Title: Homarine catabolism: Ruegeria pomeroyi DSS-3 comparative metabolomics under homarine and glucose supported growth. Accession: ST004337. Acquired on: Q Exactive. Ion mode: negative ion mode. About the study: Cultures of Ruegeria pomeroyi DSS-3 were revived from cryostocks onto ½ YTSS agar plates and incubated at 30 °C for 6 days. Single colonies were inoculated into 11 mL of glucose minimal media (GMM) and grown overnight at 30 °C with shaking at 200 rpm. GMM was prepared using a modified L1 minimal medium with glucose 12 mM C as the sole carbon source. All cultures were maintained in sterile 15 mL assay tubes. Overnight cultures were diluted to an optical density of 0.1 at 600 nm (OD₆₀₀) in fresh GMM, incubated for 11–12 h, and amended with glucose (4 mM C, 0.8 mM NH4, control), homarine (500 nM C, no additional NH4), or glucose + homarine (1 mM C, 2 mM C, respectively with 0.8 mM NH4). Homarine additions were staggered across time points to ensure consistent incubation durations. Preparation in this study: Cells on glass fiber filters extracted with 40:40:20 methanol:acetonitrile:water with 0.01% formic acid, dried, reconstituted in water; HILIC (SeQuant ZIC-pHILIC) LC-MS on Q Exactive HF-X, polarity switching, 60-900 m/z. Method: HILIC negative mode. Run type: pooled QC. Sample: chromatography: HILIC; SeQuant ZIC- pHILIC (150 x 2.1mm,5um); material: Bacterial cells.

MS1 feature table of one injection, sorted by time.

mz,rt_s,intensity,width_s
134.071,14,9.6e4,18
213.089,14,6.9e4,11
201.077,14,6.8e4,11
184.062,14,6.6e4,11
142.040,14,5.1e4,8
204.089,14,4.9e4,15
109.051,14,4.4e4,11
211.073,14,3.7e4,10
152.034,14,3.5e4,10
159.067,15,2.4e5,13
186.078,15,1.9e5,9
172.062,15,1.3e5,13
135.067,15,1.2e5,15
164.082,15,7.8e4,10
161.046,15,7.5e4,14
225.089,15,6.4e4,15
104.024,15,6.3e4,8
94.040,15,5.6e4,11
188.057,15,5.6e4,10
151.062,15,5.5e4,9
176.082,15,4.9e4,9
115.050,15,4.4e4,16
94.003,15,4.4e4,7
119.035,15,3.7e4,11
199.062,15,3.4e4,8
193.072,15,3.3e4,6
157.011,17,3.9e4,15
122.035,18,1.7e5,7
144.056,18,1.5e5,17
160.062,18,5.7e4,13
158.046,18,5.6e4,10
137.046,18,4.0e4,7
84.044,18,3.6e4,21
157.051,19,2.0e5,21
171.067,20,2.8e5,13
119.060,20,8.8e4,5
210.078,20,7.2e4,40
134.059,20,4.3e4,11
239.105,20,3.7e4,9
141.030,20,3.6e4,8
91.021,20,1.4e5,38
61.016,24,1.9e5,10
228.070,25,3.8e4,27
265.157,25,3.7e4,29
171.102,29,4.0e4,12
227.075,29,3.5e4,5
107.037,30,6.5e4,8
158.071,30,4.8e4,6
203.093,30,4.3e4,9
61.026,30,3.7e4,12
214.079,32,1.1e5,16
201.077,32,4.1e4,24
137.046,32,4.0e4,6
152.034,32,3.4e4,9
126.904,33,3.7e4,7
206.163,34,3.5e4,28
183.067,35,7.7e4,11
158.046,35,5.8e4,23
201.089,35,4.8e4,14
174.067,35,4.7e4,14
187.073,35,4.0e4,9
122.071,35,3.5e4,7
283.630,36,3.4e4,55
117.091,37,5.1e4,40
129.029,37,3.3e4,18
250.145,38,6.4e4,42
206.046,39,4.8e4,12
196.062,39,4.7e4,18
227.064,39,3.9e4,4
171.102,39,3.9e4,13
173.957,39,3.6e4,12
61.002,40,1.4e5,12
258.921,40,3.9e4,20
337.331,40,3.4e4,9
61.017,42,2.2e5,8
157.011,42,3.8e4,22
241.217,42,3.7e4,24
139.975,42,3.5e4,6
135.970,42,3.5e4,13
474.286,43,4.2e4,54
227.057,44,4.3e4,8
84.044,45,4.5e4,14
150.030,45,4.0e4,49
101.034,45,4.0e4,17
191.057,45,3.9e4,9
118.004,45,3.8e4,8
61.017,46,2.2e5,8
135.067,46,1.2e5,14
90.009,46,1.0e5,12
146.035,46,7.4e4,14
190.073,46,7.3e4,12
158.071,47,6.1e4,9
112.050,47,4.8e4,6
61.005,47,4.1e4,23
100.003,47,3.8e4,45
203.093,47,3.6e4,6
237.089,47,3.6e4,11
239.105,47,3.5e4,10
130.040,47,2.9e5,8
136.051,47,2.6e5,9
163.062,47,2.4e5,8
66.008,47,2.2e5,6
108.056,47,1.4e5,9
96.055,47,1.3e5,8
134.071,47,1.2e5,10
149.046,47,1.1e5,10
198.078,47,8.9e4,13
185.083,47,7.7e4,10
204.089,47,6.1e4,9
137.046,47,5.2e4,7
123.901,47,4.8e4,30
129.055,47,3.7e4,21
133.051,48,3.3e5,8
131.035,48,2.6e5,14
171.067,48,2.5e5,8
150.066,48,2.3e5,12
186.078,48,2.2e5,8
159.067,48,2.2e5,7
147.067,48,2.2e5,11
65.997,48,2.1e5,17
157.051,48,2.0e5,8
122.035,48,2.0e5,10
98.024,48,1.4e5,155
93.008,48,1.3e5,9
108.019,48,1.2e5,8
148.062,48,7.5e4,14
160.062,48,6.9e4,7
76.987,48,6.4e4,15
104.024,48,6.2e4,10
191.093,48,6.0e4,7
84.027,48,6.0e4,13
188.057,48,4.4e4,4
187.073,48,4.0e4,6
174.067,48,3.5e4,8
142.040,48,3.4e4,11
72.992,49,4.8e4,19
121.059,49,3.3e4,11
61.013,51,4.7e4,9
122.966,54,3.7e4,51
96.969,57,4.0e4,16
61.007,57,3.4e4,9
269.249,57,3.3e4,9
144.056,58,1.4e5,18
188.939,58,3.5e4,14
206.162,58,3.5e4,20
99.925,59,4.1e4,13
171.102,59,3.3e4,25
61.017,60,1.6e5,11
123.901,61,4.4e4,25
148.051,64,3.1e5,12
163.062,64,2.9e5,16
66.009,64,2.3e5,11
150.066,64,2.2e5,16
138.066,64,2.1e5,6
175.062,64,1.6e5,13
173.082,64,1.5e5,20
135.067,64,1.5e5,16
177.077,64,1.5e5,13
108.056,64,1.4e5,13
135.030,64,7.1e4,33
138.030,64,6.8e4,5
201.078,64,6.2e4,13
191.093,64,6.0e4,18
110.043,64,5.4e4,27
94.040,64,4.7e4,9
132.019,64,4.1e4,18
84.044,64,3.9e4,5
191.057,64,3.8e4,13
121.051,65,3.3e5,15
133.051,65,2.9e5,16
147.067,65,2.1e5,15
122.035,65,1.9e5,15
189.078,65,1.1e5,6
123.067,65,1.1e5,13
61.036,65,8.3e4,11
161.046,65,7.3e4,11
146.035,65,6.7e4,14
104.024,65,6.1e4,34
165.077,65,6.0e4,17
164.082,65,5.3e4,8
204.089,65,3.4e4,18
151.062,66,4.9e4,29
157.011,66,4.0e4,11
134.059,66,3.9e4,16
135.970,66,3.5e4,14
93.045,66,3.4e4,7
123.815,66,3.4e4,12
146.965,67,5.9e4,6
283.637,67,4.5e4,213
195.905,67,3.9e4,13
100.945,68,1.9e5,75
172.062,68,1.0e5,13
187.062,68,8.2e4,10
89.013,68,8.1e4,9
200.094,68,7.7e4,48
117.045,68,5.1e4,8
109.051,68,5.0e4,10
258.921,68,3.8e4,37
115.050,68,3.7e4,50
142.040,68,3.7e4,12
